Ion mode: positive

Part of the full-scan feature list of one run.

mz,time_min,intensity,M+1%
243.888,10.85,2.9e1,-
223.998,10.85,1.3e1,-
116.979,10.85,7.8e0,-
110.978,10.85,6.1e0,-
187.928,10.87,2.6e1,-
101.325,10.87,3.0e0,-
154.970,10.88,2.3e1,-
119.961,10.90,1.2e1,-
243.892,10.92,3.0e1,20
187.932,10.92,2.4e1,-
245.882,10.92,1.5e1,-
140.958,10.93,2.5e1,-
100.958,10.95,1.9e1,-
149.937,10.95,1.2e1,-
153.962,10.97,1.2e1,-
102.096,10.97,1.0e1,-
247.889,10.97,5.1e0,-
245.882,10.98,1.5e1,-
432.904,11.00,8.1e0,-
188.983,11.05,7.1e0,-
223.991,11.07,1.0e1,-
259.854,11.07,4.1e0,-
142.991,11.09,2.6e1,-
181.926,11.09,1.4e1,-
101.072,11.09,1.4e1,-
108.519,11.09,1.2e1,-
100.959,11.10,1.6e1,-
102.094,11.10,1.0e1,-
128.035,11.10,1.0e1,-
147.935,11.10,9.1e0,-
161.978,11.10,7.3e0,-
243.886,11.12,2.9e1,-
140.952,11.12,2.0e1,-
185.930,11.12,1.9e1,-
130.975,11.12,7.1e0,-
135.974,11.14,2.2e1,-
116.968,11.14,1.4e1,-
153.128,11.14,1.1e1,-
144.970,11.14,1.0e1,-
478.308,11.15,2.0e1,-
